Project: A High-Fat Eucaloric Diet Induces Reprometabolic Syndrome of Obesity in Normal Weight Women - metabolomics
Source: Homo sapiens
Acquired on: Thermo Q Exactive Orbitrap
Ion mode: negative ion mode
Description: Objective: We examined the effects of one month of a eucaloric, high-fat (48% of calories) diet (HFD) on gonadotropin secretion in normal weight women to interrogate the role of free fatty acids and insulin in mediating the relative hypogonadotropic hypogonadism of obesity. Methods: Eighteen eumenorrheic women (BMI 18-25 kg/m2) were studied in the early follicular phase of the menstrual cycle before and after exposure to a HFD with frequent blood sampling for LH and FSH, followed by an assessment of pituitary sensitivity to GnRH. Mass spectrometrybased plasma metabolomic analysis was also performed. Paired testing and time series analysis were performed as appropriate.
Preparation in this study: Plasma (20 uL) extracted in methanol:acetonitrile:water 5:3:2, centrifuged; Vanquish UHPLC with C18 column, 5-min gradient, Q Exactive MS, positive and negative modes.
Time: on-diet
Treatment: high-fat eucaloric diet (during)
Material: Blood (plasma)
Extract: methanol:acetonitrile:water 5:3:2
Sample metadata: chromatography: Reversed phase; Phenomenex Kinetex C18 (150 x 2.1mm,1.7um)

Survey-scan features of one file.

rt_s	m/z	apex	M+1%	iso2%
4	94.979	3.5e6	-	-
9	94.979	3.7e6	-	-
10	83.024	2.5e6	-	-
14	94.979	3.7e6	-	-
15	94.979	3.2e6	-	-
19	83.024	1.6e6	-	-
20	116.927	8.6e6	-	-
24	94.979	2.8e6	-	-
26	83.024	1.8e6	-	-
28	348.001	3.9e7	-	-
28	173.496	1.6e7	-	-
28	344.006	1.0e7	7	2
28	342.998	1.9e6	-	-
28	696.013	1.1e6	-	-
28	697.011	9.3e5	61	32
28	695.015	8.5e5	-	-
28	299.009	5.8e5	-	-
28	303.003	5.0e5	-	-
29	171.498	9.5e6	11	-
29	347.003	4.0e7	-	-
29	348.998	1.5e7	12	13
29	677.042	1.6e6	57	52
29	512.022	7.4e5	72	-
29	494.050	2.0e6	37	-
29	503.036	1.6e6	51	-
29	338.017	1.1e6	31	-
29	504.034	8.5e5	43	-
29	668.055	7.9e5	48	-
29	339.015	5.2e5	-	-
29	659.570	4.3e5	128	-
30	329.532	3.1e6	-	-
30	123.543	1.2e6	-	-
30	183.516	6.2e5	-	-
30	164.011	6.1e8	11	-
30	329.031	7.1e7	10	1
30	172.997	6.8e7	-	-
30	173.995	2.6e7	11	-
30	166.007	1.3e7	13	-
30	173.499	5.6e6	-	-
30	164.510	4.1e6	-	-
30	165.009	4.1e6	17	-
30	174.994	3.8e6	14	-
30	284.033	2.9e6	14	-
30	258.016	2.1e6	-	-
30	86.023	1.6e6	-	-
30	168.006	1.4e6	-	-
30	333.024	1.3e6	8	-
30	175.993	1.2e6	12	-
30	100.039	5.8e5	-	-
30	305.063	5.5e5	-	-
30	115.050	5.4e5	-	-
30	171.000	4.8e5	-	-
30	172.008	4.5e5	-	-
30	321.042	4.5e5	-	-
30	291.084	2.4e8	11	2
30	145.037	8.2e7	2	-
30	156.022	4.1e7	15	-
30	123.042	2.3e7	1	-
30	96.959	2.0e7	-	-
30	313.053	1.6e7	21	13
30	145.539	8.8e6	-	-
30	261.073	7.0e6	9	-
30	157.021	6.0e6	10	-
30	143.081	4.4e6	5	-
30	233.078	4.1e6	9	-
30	659.069	3.0e6	18	13
30	621.122	2.9e6	24	8
30	158.105	2.9e6	11	-
30	114.055	2.7e6	5	-
30	123.544	2.2e6	-	-
30	289.068	2.2e6	11	81
30	201.088	2.2e6	7	-
30	187.072	2.1e6	-	-
30	353.011	2.1e6	10	-
30	319.008	2.0e6	11	41
30	302.006	1.6e6	-	-
30	86.023	1.5e6	-	-
30	202.095	1.3e6	-	-
30	272.065	1.3e6	-	-
30	116.034	1.2e6	-	-
30	176.001	1.2e6	-	-
30	352.997	1.2e6	24	29
30	101.047	1.1e6	-	-
30	643.091	9.3e5	29	-
30	583.175	9.2e5	24	-
30	158.045	9.0e5	-	-
30	351.998	8.5e5	-	-
30	289.996	7.6e5	-	-
30	130.032	7.4e5	-	-
30	88.039	7.1e5	-	-
30	260.011	7.0e5	-	-
30	98.954	7.0e5	-	-
30	304.001	6.7e5	-	-
30	72.771	6.4e5	-	-
30	640.094	6.1e5	-	-
30	245.078	5.8e5	-	-
31	191.019	1.4e7	7	2
31	389.051	7.2e6	9	4
31	215.067	6.9e6	-	-
31	112.936	1.2e6	-	-
31	636.086	1.1e6	34	-
31	426.997	1.1e6	-	-
31	135.029	1.1e6	-	-
31	160.024	7.1e5	-	-
31	639.095	6.7e5	-	-
31	88.039	6.3e5	-	-
31	247.094	6.1e5	-	-
31	273.073	5.9e5	-	-
31	111.007	4.4e5	-	-
31	87.007	6.0e5	-	-
32	96.968	9.0e6	-	-
32	100.998	1.2e6	-	-
32	672.064	6.7e5	-	-
32	216.070	5.3e5	-	-
32	427.009	1.8e6	8	-
32	146.866	1.1e6	-	-
32	72.942	5.6e5	-	-
32	365.004	5.2e5	-	-
32	674.033	4.3e5	38	-
33	78.958	1.5e6	-	-
33	140.975	1.1e6	-	-
33	144.869	9.8e5	-	-
33	130.956	8.7e5	-	-
33	87.971	1.3e6	-	-
33	477.950	6.0e5	14	36
34	343.995	1.3e8	12	2
34	379.972	9.4e6	13	32
34	132.029	9.3e6	5	-
34	342.000	8.4e6	8	-
34	132.945	4.6e6	-	-
34	203.067	3.0e6	8	-
34	146.045	2.6e6	5	-
34	134.942	1.6e6	-	-
34	72.942	1.3e6	-	-
34	359.990	1.1e6	14	-
34	197.973	1.0e6	-	-
34	80.973	8.1e5	-	-
34	377.977	6.3e5	10	-
34	199.969	5.1e5	-	-
34	301.983	4.6e5	-	-
34	89.023	1.7e7	-	-
34	128.034	2.9e6	5	-
34	155.865	2.1e6	-	-
34	195.976	2.0e6	-	-
34	140.975	1.9e6	-	-
34	142.972	1.8e6	-	-
34	70.945	1.8e6	-	-
34	193.979	1.5e6	-	-
34	197.807	1.3e6	-	-
34	160.841	1.1e6	-	-
34	162.838	1.0e6	-	-
34	195.810	9.5e5	-	-
34	89.968	7.5e5	-	-
34	288.998	6.6e5	-	-
34	199.805	6.4e5	-	-
34	248.979	6.0e5	-	-
34	144.969	5.3e5	-	-
34	80.915	5.0e5	-	-
34	185.056	4.8e5	-	-
34	78.917	4.7e5	-	-
34	147.029	4.7e5	-	-
34	174.839	6.1e5	-	-
34	130.888	5.7e5	-	-
34	154.927	4.5e5	-	-
34	164.839	4.5e5	-	-
35	87.007	5.1e6	3	1
35	183.015	3.5e6	5	-
35	92.927	1.3e6	-	-
35	94.924	9.3e5	-	-
35	172.842	5.7e5	-	-
35	162.842	5.4e5	-	-
35	128.891	4.7e5	17	-
35	153.868	3.1e6	-	-
35	202.997	8.4e5	-	-
35	289.996	6.9e5	6	-
35	437.931	5.1e5	13	66
35	167.020	5.1e7	5	1
35	335.050	2.1e6	-	-
35	243.968	2.1e6	-	-
35	72.992	8.2e5	-	-
35	168.018	7.3e5	-	-
35	296.038	5.4e5	-	-
35	401.954	4.5e5	-	-
35	166.012	4.5e5	-	-
35	137.873	4.3e5	-	-
36	89.023	7.7e7	3	1
36	134.893	1.2e7	-	-
36	103.039	4.7e6	4	-
36	83.024	4.3e6	-	-
36	136.891	3.5e6	-	-
36	175.072	1.8e6	7	-
36	171.946	1.5e6	-	-
36	135.894	1.3e6	5	29
36	98.023	1.3e6	5	-
36	75.007	1.1e6	-	-
36	68.013	8.9e5	-	-
36	141.016	8.4e5	-	-
36	113.034	8.0e5	-	-
36	157.061	7.3e5	8	-
36	109.039	7.0e5	-	-
36	119.034	6.7e5	-	-
36	115.050	6.7e5	-	-
36	132.899	5.5e5	-	-
36	106.040	5.4e5	6	-
36	224.980	5.1e5	-	-
36	197.031	1.1e7	7	1
36	115.039	4.5e6	6	-
36	117.054	2.8e6	5	-
36	171.077	5.4e5	-	-
37	239.017	1.3e6	-	-
37	124.006	4.7e6	3	6
37	127.050	6.3e5	-	-
38	104.034	1.6e6	2	-
38	131.045	1.6e6	5	-
38	74.023	1.4e6	3	-
38	145.061	2.5e7	0	1
38	146.064	1.3e6	11	-
38	432.059	4.4e5	16	-
38	129.054	1.5e7	7	1
38	325.126	7.0e6	13	2
38	71.012	3.4e6	4	-
38	118.050	2.4e6	4	-
38	174.088	1.8e6	6	-
38	127.050	1.2e6	6	9
38	298.115	1.0e6	9	-
38	268.104	1.0e6	12	-
38	131.081	7.7e5	5	-
38	284.099	7.4e5	11	-
38	354.152	5.4e5	-	-
38	309.120	5.4e5	-	-
38	85.028	4.7e5	-	-
38	254.088	4.3e5	-	-
39	179.055	3.3e7	7	1
39	89.023	1.6e7	-	-
39	215.033	1.1e7	7	33
39	119.034	5.2e6	4	-
39	113.023	5.0e6	6	-
39	225.061	4.9e6	8	6
39	101.023	4.8e6	3	-
39	161.045	4.7e6	7	1
39	239.077	4.1e6	10	2
39	359.120	4.0e6	13	3
39	178.050	3.4e6	-	-
39	143.034	3.1e6	7	-
39	87.007	1.4e6	-	-
39	131.034	1.2e6	4	-
39	277.033	1.1e6	7	-
39	149.045	1.0e6	5	-
39	177.040	9.1e5	9	22
39	466.053	5.5e5	21	-
39	278.982	5.1e5	-	-
39	358.115	4.4e5	-	-
39	116.927	4.7e6	-	-
39	88.039	2.5e6	-	-
39	310.126	9.0e5	10	-
39	130.061	8.4e5	-	-
39	102.055	5.1e5	-	-
39	89.023	7.7e6	-	-
39	188.986	1.7e6	6	4
39	294.120	6.8e5	12	-
39	220.119	5.3e5	13	-
40	114.055	5.1e6	6	-
40	163.060	2.4e6	7	3
40	223.082	2.2e6	9	-
40	71.012	1.8e6	8	-
40	209.066	7.7e5	-	-
40	146.081	5.3e5	7	-
41	116.070	1.6e7	6	-
41	112.050	4.8e6	-	-
41	172.991	2.9e6	7	-
41	187.006	2.0e6	-	-
41	135.030	8.7e5	-	-
41	75.007	7.7e5	-	-
41	263.104	7.1e5	-	-
41	296.135	6.1e5	-	-
41	181.070	4.6e5	-	-
41	130.086	5.5e6	7	-
41	285.990	3.4e6	-	-
41	286.998	1.5e6	-	-
42	94.979	3.3e6	-	-
42	154.061	1.9e6	6	-
42	96.968	1.0e6	-	-
44	154.061	1.7e6	-	-
44	94.979	4.3e6	-	-
44	134.893	2.0e6	-	-
46	194.905	1.3e6	-	-
49	116.927	6.7e6	-	-
49	117.927	7.9e5	-	-
50	96.968	4.4e5	-	-
51	94.979	3.5e6	-	-
53	116.927	8.6e6	-	-
53	134.893	1.7e6	-	-
53	117.927	9.7e5	8	-
53	114.933	4.3e5	-	-
54	94.979	3.6e6	-	-
55	83.024	2.0e6	-	-
58	116.927	8.2e6	0	-
58	117.927	9.4e5	-	-
62	94.979	3.7e6	-	-
65	117.927	8.8e5	-	-
66	83.024	2.6e6	-	-
66	116.927	8.4e6	-	-
66	94.979	4.1e6	-	-
66	172.957	1.8e6	-	-
66	86.023	5.4e5	-	-
66	106.040	4.5e5	6	-
67	83.024	2.7e6	-	-
67	164.071	1.0e6	10	-
67	140.985	5.8e5	-	-
68	94.979	3.0e6	-	-
72	134.893	9.7e5	-	-
72	94.979	3.6e6	-	-
74	187.006	1.3e6	8	5
74	83.024	2.3e6	-	-
78	116.927	8.2e6	0	-
83	94.979	3.0e6	-	-
84	116.927	7.3e6	-	-
84	117.927	8.0e5	-	-
84	134.972	6.5e5	-	-
86	162.967	1.0e6	-	-
86	84.989	6.1e5	-	-
86	176.983	4.5e5	-	-
87	112.984	3.4e6	-	-
87	218.950	4.9e5	4	-
89	112.984	4.7e6	-	-
89	262.976	5.0e5	-	-
91	194.988	6.4e5	-	-
91	344.980	4.7e5	8	-
92	276.992	1.4e6	-	-
92	358.995	1.3e6	9	3
92	440.998	8.2e5	-	-
92	523.001	5.6e5	-	-
93	537.017	9.9e5	-	-
93	619.020	4.7e5	18	-
95	141.016	5.3e7	4	1
95	127.000	1.8e7	3	1
95	223.020	6.1e6	7	1
95	305.023	5.9e6	9	-
95	291.008	4.1e6	8	2
95	387.027	3.4e6	11	2
95	373.011	2.9e6	10	-
95	209.004	2.6e6	6	-
95	83.024	2.4e6	-	-
95	469.030	1.6e6	13	4
95	455.014	1.6e6	12	3
95	99.005	8.1e5	-	-
95	551.033	7.8e5	17	4
95	181.009	6.4e5	5	-
95	86.023	4.6e5	-	-
96	83.024	2.2e6	-	-
96	552.991	6.7e5	12	7
96	634.994	4.3e5	-	-
97	403.000	1.2e6	12	7
97	485.004	7.9e5	12	9
97	470.988	7.9e5	11	7
97	567.007	5.2e5	15	8
98	320.997	1.4e6	8	-
98	388.985	1.1e6	-	-
98	374.969	5.1e5	10	14
99	306.982	1.1e6	-	-
99	238.994	6.8e5	7	9
99	292.966	5.5e5	6	-
99	404.959	4.4e5	9	12
99	156.990	5.2e6	5	7
99	224.978	4.9e5	4	7
100	142.974	2.7e6	3	8
102	128.958	1.9e6	2	7
102	94.979	1.5e6	-	-
102	239.093	4.9e5	13	-
103	83.024	3.6e6	-	-
103	103.014	9.7e5	-	-
103	188.071	6.6e5	-	-
103	113.034	5.4e5	-	-
103	178.941	4.9e5	-	-
104	115.050	5.8e5	6	-
104	224.062	3.7e6	21	-
104	238.078	1.7e6	-	-
104	239.085	1.1e6	24	-
104	68.013	7.2e5	4	-
104	157.086	7.1e5	-	-
104	221.082	5.2e5	-	-
105	203.082	8.5e6	12	-
105	173.118	5.0e5	-	-
105	271.070	4.9e5	13	-
105	245.049	1.6e6	-	-
105	193.099	5.2e5	-	-
105	136.051	5.0e5	-	-
105	122.035	4.7e5	6	-
105	83.024	4.7e6	-	-
105	94.979	4.0e6	-	-
105	179.057	1.4e6	-	-
105	97.039	1.1e6	-	-
105	263.629	9.2e5	31	-
105	430.033	8.9e5	-	-
105	254.623	8.9e5	32	-
105	129.091	7.9e5	8	-
105	173.104	7.8e5	-	-
105	213.022	6.0e5	-	-
105	432.030	5.3e5	-	-
106	383.154	5.5e5	-	-
